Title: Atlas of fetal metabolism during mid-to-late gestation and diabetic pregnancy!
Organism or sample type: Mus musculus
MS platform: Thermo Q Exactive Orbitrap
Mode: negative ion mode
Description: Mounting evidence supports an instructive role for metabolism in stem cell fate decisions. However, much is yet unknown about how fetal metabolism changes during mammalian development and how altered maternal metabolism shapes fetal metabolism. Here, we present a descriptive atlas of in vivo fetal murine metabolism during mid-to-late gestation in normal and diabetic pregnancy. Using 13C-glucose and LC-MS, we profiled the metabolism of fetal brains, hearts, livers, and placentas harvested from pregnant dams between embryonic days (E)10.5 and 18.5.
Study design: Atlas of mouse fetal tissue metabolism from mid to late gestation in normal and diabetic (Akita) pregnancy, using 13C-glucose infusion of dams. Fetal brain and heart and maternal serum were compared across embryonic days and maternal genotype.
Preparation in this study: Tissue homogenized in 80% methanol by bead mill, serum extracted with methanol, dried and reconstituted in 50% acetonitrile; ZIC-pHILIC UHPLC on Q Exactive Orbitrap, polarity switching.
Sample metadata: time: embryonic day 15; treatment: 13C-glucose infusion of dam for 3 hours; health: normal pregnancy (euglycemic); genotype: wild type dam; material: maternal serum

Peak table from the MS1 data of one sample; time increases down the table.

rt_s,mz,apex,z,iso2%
328,371.0902,6.8e4,-,-
328,843.1315,6.4e4,-,-
328,511.0401,5.0e4,-,-
328,236.9920,4.6e4,-,-
328,197.0803,4.0e4,-,-
328,190.9474,3.9e4,-,-
328,250.1435,3.0e4,-,-
328,163.0667,2.9e4,-,-
328,186.1120,2.7e4,-,-
331,410.1235,3.6e5,-,-
331,363.1046,3.0e5,1,-
331,199.0749,1.5e5,-,-
331,390.0784,1.0e5,-,-
331,398.9872,9.9e4,-,-
331,198.9940,5.8e4,-,-
331,116.0366,5.5e4,-,-
331,429.0480,5.3e4,-,-
331,502.0576,5.1e4,-,-
331,398.0522,4.8e4,-,-
331,163.0821,4.7e4,-,-
331,632.1480,4.7e4,-,-
331,129.0335,4.2e4,-,-
331,184.9867,4.1e4,-,-
331,581.0308,3.3e4,-,-
331,509.0487,3.0e4,-,-
331,239.0161,2.9e4,-,-
331,569.1615,2.5e4,-,-
331,157.0239,2.5e4,-,-
331,200.0070,2.4e4,-,-
335,194.0285,1.4e5,1,-
335,116.0836,1.2e5,-,-
335,199.0209,1.2e5,-,-
335,116.0555,1.1e5,-,-
335,265.0084,9.1e4,-,-
335,115.0020,8.2e4,-,-
335,116.0743,7.3e4,-,-
335,199.0706,7.2e4,-,-
335,373.0997,7.0e4,-,-
335,363.0725,5.6e4,-,-
335,116.0736,5.5e4,-,-
335,391.0303,4.9e4,-,-
335,832.1937,4.6e4,-,-
335,152.9846,3.9e4,-,-
335,117.0669,3.5e4,-,-
335,422.1412,3.5e4,-,-
335,184.9303,3.2e4,-,-
335,184.9509,3.1e4,-,-
335,116.0873,3.1e4,-,-
335,163.0358,3.1e4,-,-
335,254.9939,3.0e4,-,-
335,433.0185,2.6e4,-,-
335,249.1483,2.6e4,-,-
335,381.0290,2.4e4,-,-
335,107.0486,2.3e4,-,-
335,370.0938,2.2e4,-,-
335,113.0339,1.6e4,-,-
337,221.0181,4.0e5,1,6
337,171.0646,4.0e5,1,-
337,187.0958,1.0e5,-,-
337,443.0443,7.4e4,-,-
337,191.0884,6.7e4,-,-
337,633.1731,6.4e4,-,-
337,381.0798,5.7e4,-,-
337,197.0383,4.5e4,-,-
337,127.0747,4.4e4,-,-
337,353.0393,4.3e4,-,-
337,465.0870,4.1e4,-,-
337,129.0008,3.6e4,-,-
337,129.0566,3.3e4,-,-
337,413.0443,3.1e4,-,-
337,437.1670,2.8e4,-,-
337,385.0862,2.6e4,-,-
337,102.0625,2.5e4,-,-
337,85.0027,2.4e4,-,-
337,441.0809,2.4e4,-,-
337,213.0479,2.0e4,-,-
337,134.0344,2.0e4,-,-
337,514.0967,1.7e4,-,-
340,152.9941,3.5e5,-,-
340,173.0551,3.2e5,1,-
340,420.1257,1.6e5,1,-
340,128.0700,1.5e5,-,-
340,433.1208,1.2e5,1,-
340,277.0235,9.8e4,-,-
340,379.0993,7.3e4,-,-
340,369.0589,7.0e4,-,-
340,435.0869,6.7e4,-,-
340,116.0379,6.4e4,-,-
340,373.0519,6.3e4,-,-
340,388.0794,4.5e4,-,-
340,261.0110,4.4e4,-,-
340,451.0907,4.0e4,-,-
340,102.0365,2.8e4,-,-
344,373.0011,5.4e5,1,5
344,294.9920,4.6e5,1,-
344,304.0096,3.1e5,-,-
344,293.9958,1.1e5,-,-
344,380.9869,1.1e5,-,-
344,343.0515,9.3e4,-,-
344,215.0546,9.3e4,-,-
344,371.9727,5.8e4,-,-
344,450.9779,5.8e4,-,-
344,233.0766,5.4e4,-,-
344,265.0430,4.2e4,-,-
344,293.0623,3.6e4,-,-
344,185.0418,3.1e4,-,-
344,298.9547,3.0e4,-,-
344,379.9906,2.7e4,-,-
344,453.1356,2.7e4,-,-
347,372.9689,1.7e5,1,-
347,254.0141,1.0e5,-,-
347,165.0752,7.8e4,-,-
347,239.5654,7.0e4,-,-
347,480.1378,6.7e4,-,-
347,184.9664,5.3e4,-,-
347,253.0915,5.3e4,-,-
347,116.0576,5.1e4,-,-
347,250.0353,4.8e4,-,-
347,181.0350,4.4e4,-,-
347,171.0760,4.2e4,-,-
347,152.0215,3.0e4,-,-
347,187.0344,2.8e4,-,-
347,377.0838,2.8e4,-,-
347,412.1076,2.4e4,-,-
347,395.0937,2.3e4,-,-
347,116.0533,2.3e4,-,-
347,362.1122,2.2e4,-,-
347,454.1484,2.2e4,-,-
347,132.0649,1.6e4,-,-
350,309.0056,4.1e5,1,57
350,168.0762,2.5e5,1,-
350,140.9846,6.5e4,-,-
350,122.9659,3.9e4,-,-
350,276.9304,3.8e4,-,-
350,192.0865,3.6e4,-,-
350,217.0705,3.4e4,-,-
350,197.0110,3.2e4,-,-
350,302.0537,3.1e4,-,-
350,184.8928,2.8e4,-,-
350,143.0445,2.5e4,-,-
350,185.1532,1.9e4,-,-
350,137.9389,1.4e4,-,-
353,105.0177,3.0e5,1,-
353,313.0013,1.5e5,-,-
353,331.0895,6.6e4,-,-
353,353.0720,4.7e4,-,-
353,114.0412,3.3e4,-,-
353,108.0277,3.1e4,-,-
353,283.0773,3.0e4,-,-
353,320.0880,2.5e4,-,-
353,209.0893,2.0e4,-,-
353,283.0599,1.7e4,-,-
353,429.1492,1.6e4,-,-
353,114.0861,1.6e4,-,-
356,177.0389,4.9e5,1,8
356,187.1072,3.6e5,1,-
356,249.0062,2.1e5,-,-
356,153.0263,1.2e5,-,-
356,217.1068,8.8e4,-,-
356,342.1324,8.3e4,-,-
356,155.0002,5.3e4,-,-
356,281.0128,4.5e4,-,-
356,258.9197,3.9e4,-,-
356,178.0163,3.8e4,-,-
356,336.8969,3.7e4,-,-
356,192.0495,3.1e4,-,-
356,152.0006,2.5e4,-,-
356,235.9523,2.1e4,-,-
356,251.0024,2.1e4,-,-
356,283.0285,2.0e4,-,-
356,406.9004,1.9e4,-,-
356,219.0497,1.8e4,-,-
356,96.9911,1.6e4,-,-
360,300.0380,1.8e5,-,-
360,305.0100,1.2e5,-,-
360,285.0803,6.9e4,-,-
360,305.0612,6.4e4,-,-
360,212.0219,5.7e4,-,-
360,242.0397,5.0e4,-,-
360,114.0678,3.9e4,-,-
360,413.1347,3.6e4,-,-
360,333.0105,3.5e4,-,-
360,966.2326,3.4e4,3,-
360,358.9897,2.7e4,-,-
360,352.1343,2.3e4,-,-
360,145.0602,2.2e4,-,-
360,369.1760,2.2e4,-,-
360,244.1178,2.2e4,-,-
360,223.0709,1.9e4,-,-
360,236.0227,1.9e4,-,-
360,227.0912,1.9e4,-,-
360,243.0168,1.8e4,-,-
360,247.0924,1.8e4,-,-
360,131.0607,1.7e4,-,-
363,151.0595,3.7e5,1,10
363,383.1207,3.1e5,1,-
363,391.1528,3.0e5,1,-
363,202.0470,2.9e5,1,-
363,312.1188,2.0e5,1,-
363,334.1005,1.4e5,1,-
